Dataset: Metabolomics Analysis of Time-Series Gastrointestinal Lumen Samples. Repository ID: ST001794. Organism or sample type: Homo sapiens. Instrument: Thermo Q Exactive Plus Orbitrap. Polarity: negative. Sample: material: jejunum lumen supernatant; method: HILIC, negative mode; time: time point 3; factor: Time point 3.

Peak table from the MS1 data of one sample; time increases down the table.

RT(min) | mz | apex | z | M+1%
1.27 | 112.9839 | 3.9e5 | - | -
1.27 | 246.9905 | 9.6e4 | - | -
1.27 | 381.0843 | 8.2e4 | 1 | 20
1.27 | 345.1076 | 7.9e4 | 1 | 22
1.27 | 143.0331 | 1.3e5 | 1 | 5
1.27 | 303.0974 | 9.4e4 | 1 | 20
1.28 | 132.8661 | 4.0e5 | - | -
1.28 | 101.9320 | 3.4e5 | 1 | 6
1.28 | 71.0486 | 1.2e5 | - | -
1.28 | 389.1338 | 5.3e5 | 1 | 21
1.28 | 425.1104 | 5.0e5 | 1 | 22
1.28 | 116.9268 | 4.5e5 | - | -
1.28 | 84.0074 | 1.8e5 | - | -
1.28 | 160.9338 | 1.5e5 | - | -
1.28 | 255.8209 | 1.4e5 | - | -
1.28 | 257.8179 | 1.3e5 | - | -
1.28 | 427.1778 | 7.5e4 | - | -
1.29 | 142.0856 | 6.2e5 | 1 | 7
1.29 | 169.0966 | 4.8e5 | 1 | 8
1.29 | 152.1484 | 1.3e5 | - | -
1.29 | 157.0853 | 1.3e5 | - | -
1.29 | 179.1594 | 1.3e5 | - | -
1.29 | 153.8669 | 1.2e5 | - | -
1.29 | 187.1323 | 9.6e4 | - | -
1.29 | 415.1415 | 9.2e4 | - | -
1.30 | 122.0230 | 2.3e5 | - | -
1.30 | 129.0539 | 1.4e5 | - | -
1.31 | 313.8371 | 2.4e5 | - | -
1.31 | 555.2972 | 1.9e5 | 1 | 46
1.31 | 253.8080 | 1.8e5 | - | -
1.31 | 238.9309 | 9.5e4 | - | -
1.31 | 224.8343 | 9.0e4 | - | -
1.31 | 194.8908 | 8.8e4 | - | -
1.32 | 438.6472 | 5.2e5 | - | -
1.32 | 436.6467 | 4.0e5 | - | -
1.32 | 385.1308 | 3.8e5 | 1 | 21
1.32 | 440.6428 | 2.1e5 | - | -
1.32 | 471.6156 | 2.0e5 | - | -
1.32 | 227.8290 | 2.0e5 | - | -
1.32 | 344.7116 | 1.3e5 | - | -
1.32 | 341.9205 | 1.0e5 | - | -
1.32 | 425.0528 | 1.0e5 | - | -
1.32 | 127.2979 | 9.1e4 | - | -
1.32 | 173.1165 | 9.1e4 | - | -
1.32 | 445.6394 | 8.4e4 | - | -
1.33 | 517.0454 | 5.2e5 | 1 | 18
1.33 | 489.0144 | 3.1e5 | 1 | 26
1.33 | 399.1464 | 2.7e5 | 1 | 25
1.33 | 327.1784 | 2.1e5 | - | -
1.33 | 327.1335 | 2.0e5 | - | -
1.33 | 245.8029 | 1.7e5 | - | -
1.33 | 443.6414 | 1.7e5 | - | -
1.33 | 379.6805 | 1.3e5 | - | -
1.33 | 381.6775 | 7.6e4 | - | -
1.34 | 94.0280 | 2.1e5 | - | -
1.34 | 218.0808 | 1.3e5 | - | -
1.34 | 287.7453 | 9.2e4 | - | -
1.34 | 243.1588 | 9.0e4 | - | -
1.34 | 252.7765 | 8.5e4 | - | -
1.34 | 289.7423 | 8.3e4 | - | -
1.35 | 361.1026 | 4.5e5 | 1 | 15
1.35 | 177.0653 | 3.9e5 | 1 | 9
1.35 | 224.8021 | 3.6e5 | - | -
1.35 | 170.9741 | 3.3e5 | - | -
1.35 | 126.9842 | 2.5e5 | - | -
1.35 | 226.7998 | 2.4e5 | - | -
1.35 | 595.2541 | 1.4e5 | 1 | 55
1.35 | 397.0789 | 1.1e5 | - | -
1.36 | 136.1202 | 5.4e5 | 1 | 6
1.36 | 128.0699 | 5.3e5 | 1 | 7
1.36 | 163.1311 | 4.1e5 | - | -
1.36 | 155.0809 | 3.2e5 | - | -
1.36 | 116.9268 | 3.1e5 | - | -
1.36 | 68.9938 | 2.5e5 | - | -
1.36 | 254.9804 | 1.8e5 | - | -
1.36 | 262.0709 | 9.5e4 | - | -
1.36 | 159.1010 | 1.4e5 | - | -
1.37 | 226.9770 | 2.4e5 | - | -
1.37 | 299.9177 | 2.0e5 | 1 | 12
1.37 | 101.0227 | 1.2e5 | - | -
1.37 | 171.0646 | 9.4e4 | - | -
1.37 | 85.0027 | 9.3e4 | - | -
1.38 | 65.0129 | 2.9e5 | 1 | 2
1.38 | 225.0115 | 1.6e5 | - | -
1.38 | 199.8035 | 1.2e5 | - | -
1.38 | 229.1431 | 8.7e4 | - | -
1.38 | 77.7914 | 7.4e4 | - | -
1.38 | 284.2218 | 2.2e5 | 1 | 21
1.38 | 195.8093 | 1.9e5 | - | -
1.38 | 283.1091 | 1.6e5 | 1 | 17
1.38 | 227.0910 | 1.1e5 | - | -
1.39 | 197.8064 | 2.3e5 | - | -
1.39 | 132.0801 | 1.2e5 | - | -
1.39 | 68.0125 | 8.1e4 | - | -
1.39 | 212.0008 | 3.5e5 | 1 | 8
1.39 | 101.9320 | 3.4e5 | 1 | 7
1.39 | 327.1335 | 2.1e5 | 1 | 25
1.39 | 115.0383 | 1.5e5 | - | -
1.39 | 127.0383 | 1.4e5 | - | -
1.39 | 129.0540 | 1.1e5 | - | -
1.39 | 176.0700 | 1.1e5 | 1 | 12
1.40 | 372.1105 | 4.8e5 | 1 | 18
1.40 | 535.3077 | 3.7e5 | 1 | 34
1.40 | 153.8668 | 1.5e5 | - | -
1.40 | 245.0005 | 1.4e5 | 2 | 28
1.40 | 98.9375 | 1.4e5 | - | -
1.40 | 257.8179 | 1.3e5 | - | -
1.40 | 377.0973 | 1.2e5 | 1 | 20
1.40 | 429.0477 | 1.0e5 | - | -
1.40 | 367.0685 | 8.6e4 | - | -
1.40 | 415.0323 | 8.1e4 | 1 | 20
1.40 | 241.1432 | 7.9e4 | - | -
1.40 | 155.8639 | 9.8e4 | - | -
1.40 | 473.1545 | 8.8e4 | - | -
1.40 | 181.0966 | 7.7e4 | - | -
1.41 | 534.0725 | 2.7e5 | 1 | 26
1.41 | 134.8929 | 2.2e5 | - | -
1.41 | 506.0410 | 2.1e5 | 1 | 22
1.41 | 409.0579 | 1.5e5 | 1 | 19
1.41 | 303.0973 | 1.4e5 | 1 | 20
1.41 | 489.0148 | 1.1e5 | 1 | 24
1.41 | 442.2944 | 9.2e4 | 1 | 33
1.41 | 510.9964 | 8.6e4 | 1 | 16
1.41 | 283.1361 | 7.8e4 | - | -
1.41 | 345.1441 | 7.8e4 | - | -
1.42 | 368.0793 | 5.0e5 | 1 | 17
1.42 | 215.1274 | 1.8e5 | - | -
1.42 | 116.9191 | 1.6e5 | - | -
1.42 | 457.1519 | 1.6e5 | - | -
1.42 | 193.0491 | 1.3e5 | - | -
1.43 | 241.9752 | 2.3e5 | - | -
1.43 | 370.0951 | 1.9e5 | 1 | 16
1.43 | 255.8209 | 1.1e5 | - | -
1.43 | 369.1724 | 4.6e5 | 1 | 24
1.43 | 227.1275 | 1.2e5 | - | -
1.43 | 245.0918 | 1.1e5 | - | -
1.43 | 551.3026 | 9.4e4 | 1 | 33
1.43 | 116.9268 | 3.7e5 | - | -
1.43 | 431.1362 | 2.3e5 | 1 | 24
1.43 | 206.0808 | 9.6e4 | 1 | 12
1.43 | 140.9843 | 8.5e4 | - | -
1.44 | 199.1677 | 3.3e5 | 1 | 10
1.44 | 191.1174 | 3.3e5 | 1 | 12
1.44 | 134.8929 | 1.8e5 | - | -
1.44 | 247.1075 | 1.4e5 | 1 | 14
1.44 | 223.1074 | 9.9e4 | - | -
1.44 | 152.9846 | 2.9e5 | - | -
1.44 | 231.1577 | 1.1e5 | - | -
1.45 | 137.0227 | 5.1e5 | 1 | 8
1.45 | 535.3077 | 3.0e5 | 1 | 32
1.45 | 203.0811 | 2.4e5 | 1 | 12
1.45 | 399.1465 | 1.3e5 | 1 | 23
1.45 | 157.0489 | 1.2e5 | - | -
1.45 | 413.1986 | 9.4e4 | - | -
1.46 | 100.9592 | 3.3e5 | - | -
1.46 | 205.1331 | 2.6e5 | 1 | 15
1.46 | 219.0761 | 8.2e4 | - | -
1.46 | 131.0696 | 3.5e5 | 1 | 7
1.46 | 201.1117 | 2.1e5 | - | -
1.46 | 98.9375 | 1.3e5 | - | -
1.46 | 125.0227 | 1.2e5 | - | -
1.46 | 415.0324 | 1.0e5 | 1 | 18
1.46 | 228.1592 | 9.3e4 | - | -
1.46 | 465.3200 | 8.6e4 | - | -
1.47 | 89.0227 | 4.3e5 | - | -
1.47 | 192.9796 | 4.1e5 | - | -
1.47 | 439.0684 | 2.4e5 | 1 | 20
1.47 | 196.0092 | 2.3e5 | - | -
1.47 | 260.0058 | 1.5e5 | 2 | 19
1.47 | 307.1571 | 1.3e5 | - | -
1.47 | 397.2036 | 1.2e5 | - | -
1.47 | 564.0830 | 1.1e5 | 1 | 22
1.47 | 449.2890 | 1.1e5 | 1 | 28
1.47 | 519.0250 | 9.7e4 | 1 | 23
1.48 | 239.1177 | 3.0e5 | 1 | 15
1.48 | 192.9691 | 1.6e5 | - | -
1.48 | 271.1077 | 1.2e5 | - | -
1.48 | 267.1226 | 5.7e5 | 1 | 13
1.48 | 163.0384 | 3.4e5 | - | -
1.48 | 518.0774 | 1.8e5 | - | -
1.48 | 178.0493 | 1.7e5 | - | -
1.48 | 128.0700 | 1.5e5 | - | -
1.48 | 473.0197 | 1.2e5 | - | -
1.48 | 370.0681 | 9.9e4 | - | -
1.48 | 423.2737 | 9.4e4 | 1 | 24
1.48 | 271.1540 | 9.4e4 | - | -
1.48 | 373.1023 | 8.7e4 | - | -
1.48 | 213.1118 | 8.3e4 | - | -
1.49 | 290.1021 | 5.7e5 | 1 | 18
1.49 | 165.0176 | 4.2e5 | 1 | 7
1.49 | 447.0586 | 2.0e5 | - | -
1.49 | 383.0999 | 1.6e5 | - | -
1.49 | 427.2135 | 1.3e5 | - | -
1.49 | 258.0066 | 1.1e5 | - | -
1.50 | 455.2454 | 6.2e5 | 1 | 26
1.50 | 227.0547 | 3.2e5 | - | -
1.50 | 191.0004 | 2.2e5 | - | -
1.50 | 389.0895 | 2.1e5 | - | -
1.50 | 208.0601 | 2.1e5 | - | -
1.50 | 429.0477 | 1.8e5 | - | -
1.50 | 181.9901 | 1.6e5 | - | -
1.50 | 161.0703 | 1.4e5 | - | -
1.50 | 159.0282 | 1.2e5 | - | -
1.50 | 145.0489 | 1.0e5 | - | -
1.50 | 319.0920 | 9.5e4 | - | -
1.51 | 495.3309 | 3.4e5 | 1 | 30
1.51 | 437.2889 | 3.2e5 | - | -
1.51 | 182.0443 | 3.2e5 | - | -
1.51 | 395.1594 | 2.5e5 | - | -
1.51 | 503.0304 | 1.9e5 | - | -
1.51 | 493.3153 | 1.9e5 | 1 | 32
1.51 | 252.0092 | 1.9e5 | - | -
1.51 | 359.1236 | 1.7e5 | 1 | 17
1.51 | 115.0747 | 1.6e5 | - | -
1.51 | 591.3166 | 1.3e5 | - | -
1.51 | 523.3618 | 1.3e5 | 1 | 28
1.51 | 491.2996 | 1.3e5 | 1 | 26
1.51 | 440.1444 | 1.2e5 | - | -
1.51 | 159.0646 | 1.2e5 | - | -
1.51 | 129.0176 | 1.1e5 | - | -
1.51 | 421.2580 | 1.1e5 | - | -
1.51 | 395.0997 | 1.0e5 | - | -
1.51 | 509.2555 | 9.9e4 | - | -
1.51 | 497.3470 | 9.7e4 | 1 | 33
1.51 | 521.3463 | 9.6e4 | 1 | 32
1.51 | 173.0803 | 9.4e4 | - | -
1.51 | 465.2836 | 9.2e4 | 1 | 27
1.51 | 469.3153 | 7.9e4 | - | -
1.51 | 385.1674 | 7.8e4 | - | -
1.52 | 228.0084 | 6.0e5 | - | -
1.52 | 267.1128 | 2.6e5 | - | -
1.52 | 597.2697 | 2.6e5 | 1 | 41
1.52 | 513.2869 | 2.3e5 | 1 | 30
1.52 | 593.3324 | 2.2e5 | - | -
1.52 | 300.1387 | 2.2e5 | 2 | 26
1.52 | 209.0553 | 2.2e5 | 1 | 10
1.52 | 441.2839 | 1.6e5 | - | -
1.52 | 285.1232 | 1.5e5 | - | -
1.52 | 229.0969 | 1.4e5 | - | -
1.52 | 439.2683 | 1.2e5 | - | -
1.52 | 363.1183 | 1.2e5 | - | -
1.52 | 112.9975 | 1.1e5 | - | -
1.52 | 661.2492 | 1.1e5 | - | -
1.52 | 467.2995 | 1.1e5 | 1 | 35
1.52 | 345.1441 | 8.7e4 | - | -
1.52 | 150.0543 | 8.3e4 | - | -
1.52 | 395.2422 | 7.5e4 | - | -
1.52 | 551.3026 | 5.8e5 | 1 | 34
1.52 | 299.1024 | 4.1e5 | 1 | 20
1.52 | 469.2244 | 3.0e5 | - | -
1.52 | 515.3026 | 2.8e5 | - | -
1.52 | 273.1445 | 2.7e5 | - | -
1.52 | 259.1803 | 2.3e5 | - | -
1.52 | 511.3256 | 1.3e5 | - | -
1.52 | 234.0759 | 1.1e5 | - | -
1.52 | 567.2974 | 1.0e5 | 1 | 29
1.52 | 410.1190 | 7.7e4 | - | -
1.53 | 297.1231 | 1.0e5 | - | -
1.54 | 132.8661 | 4.2e5 | - | -
1.54 | 329.1493 | 3.1e5 | 1 | 17
1.54 | 367.1049 | 1.4e5 | 1 | 18
1.55 | 193.0603 | 6.1e5 | - | -
1.55 | 95.0233 | 3.0e5 | - | -
1.55 | 160.8403 | 1.5e5 | - | -
1.55 | 98.0231 | 1.4e5 | - | -
1.55 | 162.8374 | 1.4e5 | - | -
1.55 | 645.2546 | 1.3e5 | 1 | 43
1.55 | 127.0383 | 1.2e5 | - | -
1.55 | 449.3256 | 8.3e4 | - | -
1.56 | 160.9338 | 1.8e5 | - | -
1.56 | 231.0762 | 1.2e5 | - | -
1.56 | 112.9839 | 4.3e5 | - | -
1.56 | 436.3049 | 2.3e5 | 1 | 31
1.57 | 98.0422 | 1.3e5 | 1 | 4
1.58 | 153.0652 | 2.3e5 | 1 | 10
1.58 | 116.9268 | 4.9e5 | - | -
1.58 | 89.0227 | 3.3e5 | - | -
1.58 | 157.0489 | 9.4e4 | - | -
1.59 | 199.0268 | 1.4e5 | - | -
1.59 | 153.0653 | 2.5e5 | - | -
1.59 | 160.9338 | 2.4e5 | - | -
1.59 | 159.1030 | 1.8e5 | - | -
1.59 | 228.0970 | 8.7e4 | - | -
1.60 | 87.0183 | 7.7e4 | - | -
1.61 | 116.9191 | 1.6e5 | - | -
1.61 | 140.9843 | 9.9e4 | - | -
1.61 | 112.9839 | 4.6e5 | - | -
1.61 | 261.0062 | 1.6e5 | 1 | 10
1.63 | 89.0227 | 3.6e5 | - | -
1.63 | 178.0493 | 2.3e5 | - | -
1.63 | 138.0543 | 5.0e5 | 1 | 8
1.63 | 101.9320 | 3.4e5 | - | -
1.63 | 92.9263 | 1.1e5 | - | -
1.63 | 213.8783 | 8.0e4 | - | -
1.64 | 116.9268 | 5.1e5 | - | -
1.64 | 195.8094 | 1.9e5 | - | -
1.64 | 84.0074 | 1.7e5 | - | -
1.64 | 99.9241 | 1.0e5 | - | -
1.64 | 182.0442 | 9.6e4 | - | -
1.64 | 170.0442 | 1.1e5 | - | -
1.65 | 132.8661 | 3.6e5 | - | -
1.66 | 87.0435 | 9.0e4 | - | -
1.67 | 83.0234 | 1.7e5 | - | -
1.67 | 231.0762 | 1.0e5 | - | -
1.67 | 97.0642 | 9.1e4 | - | -
1.67 | 581.2385 | 8.3e4 | 1 | 39
1.67 | 159.0646 | 7.9e4 | - | -
1.67 | 89.0227 | 4.0e5 | - | -
1.67 | 244.0034 | 1.8e5 | 2 | 20
1.67 | 129.0175 | 8.6e4 | - | -
1.68 | 82.9525 | 5.2e5 | - | -
1.68 | 173.0803 | 3.7e5 | - | -
1.68 | 116.9191 | 1.4e5 | - | -
1.69 | 84.9495 | 1.8e5 | - | -
1.69 | 71.0122 | 8.6e4 | - | -
1.70 | 127.0383 | 1.0e5 | - | -
1.70 | 290.1022 | 8.5e4 | 1 | 17
1.70 | 112.9839 | 3.6e5 | - | -
1.70 | 134.8929 | 1.7e5 | - | -
1.70 | 193.0603 | 1.5e5 | 1 | 10
1.72 | 116.9268 | 4.3e5 | - | -
1.72 | 503.0305 | 4.0e5 | - | -
1.72 | 525.0121 | 1.3e5 | 1 | 24
1.73 | 115.0019 | 1.2e5 | - | -
1.73 | 252.0083 | 3.2e5 | 2 | 25
1.73 | 548.0882 | 2.2e5 | 1 | 25
1.73 | 423.0737 | 1.4e5 | 1 | 23
1.73 | 199.8035 | 1.2e5 | - | -
1.74 | 504.0337 | 9.0e4 | - | -
1.74 | 132.8661 | 3.6e5 | - | -
1.74 | 129.0288 | 1.9e5 | - | -
1.75 | 98.9375 | 1.2e5 | - | -
1.75 | 347.1233 | 8.6e4 | 1 | 25
1.75 | 115.0020 | 4.3e5 | - | -
1.76 | 71.0122 | 1.1e5 | - | -
1.77 | 85.0278 | 3.5e5 | 1 | 5
1.77 | 124.9897 | 1.1e5 | - | -
1.77 | 130.0209 | 8.1e4 | - | -
1.78 | 89.0227 | 3.7e5 | - | -
1.78 | 98.9375 | 1.2e5 | - | -
1.78 | 272.0223 | 1.1e5 | 1 | 12
1.79 | 115.0020 | 4.7e5 | - | -
1.79 | 134.8929 | 2.6e5 | - | -
1.79 | 255.8209 | 1.7e5 | - | -
1.80 | 479.0068 | 2.3e5 | 1 | 22
1.80 | 221.9015 | 1.7e5 | - | -
1.80 | 257.8180 | 1.6e5 | - | -
1.81 | 116.9268 | 4.6e5 | - | -
1.81 | 502.0829 | 3.1e5 | - | -
1.81 | 457.0250 | 2.0e5 | 1 | 22
1.81 | 71.0122 | 9.4e4 | - | -
1.81 | 266.0167 | 2.3e5 | - | -
1.82 | 165.0176 | 3.5e5 | 1 | 10
1.83 | 116.9268 | 4.5e5 | - | -
1.83 | 73.0278 | 1.3e5 | - | -
1.83 | 89.0227 | 3.7e5 | - | -
1.84 | 159.0646 | 2.5e5 | 1 | 10
1.84 | 132.8661 | 3.9e5 | - | -
1.85 | 61.9867 | 4.6e5 | - | -
1.85 | 137.0339 | 2.1e5 | - | -
1.88 | 89.0227 | 3.9e5 | - | -
1.88 | 137.0339 | 5.8e5 | 1 | 7
1.88 | 61.9867 | 5.1e5 | - | -
1.88 | 140.9844 | 1.1e5 | - | -
1.89 | 116.9268 | 4.5e5 | - | -
1.89 | 112.9839 | 4.1e5 | - | -
1.89 | 98.9375 | 1.2e5 | - | -
1.89 | 263.9961 | 8.7e4 | 1 | 12
1.90 | 132.8661 | 3.8e5 | - | -
1.90 | 170.0442 | 1.1e5 | 1 | 10
1.90 | 112.9839 | 3.9e5 | - | -
1.90 | 116.9192 | 1.6e5 | - | -
1.90 | 104.0417 | 8.6e4 | - | -
1.91 | 116.9268 | 4.6e5 | - | -
1.91 | 84.0074 | 1.8e5 | - | -
1.91 | 85.0027 | 7.7e4 | - | -
1.92 | 171.0258 | 1.2e5 | - | -
1.92 | 259.0088 | 1.2e5 | - | -
1.92 | 413.1623 | 1.7e5 | - | -
1.92 | 185.9610 | 1.2e5 | - | -
1.92 | 202.9638 | 7.8e4 | - | -
1.93 | 112.9839 | 3.8e5 | - | -
1.93 | 101.9321 | 3.2e5 | - | -
1.94 | 98.9375 | 1.3e5 | - | -
1.95 | 85.0027 | 7.7e4 | - | -
1.96 | 116.9192 | 1.7e5 | 1 | 9
1.96 | 151.0384 | 1.7e5 | - | -
1.96 | 98.9375 | 1.2e5 | - | -
1.97 | 116.9268 | 4.7e5 | - | -
1.98 | 112.9839 | 3.9e5 | - | -
1.99 | 85.0027 | 8.2e4 | - | -
2.00 | 169.8324 | 5.7e5 | - | -
2.00 | 89.0228 | 3.7e5 | - | -
2.00 | 134.8634 | 3.7e5 | - | -
2.00 | 171.8299 | 2.8e5 | - | -
2.00 | 132.8661 | 5.2e5 | - | -
2.00 | 96.9584 | 1.3e5 | - | -
2.00 | 113.0227 | 7.7e4 | - | -
2.01 | 65.0129 | 2.6e5 | 1 | 5
2.02 | 167.8351 | 4.5e5 | - | -
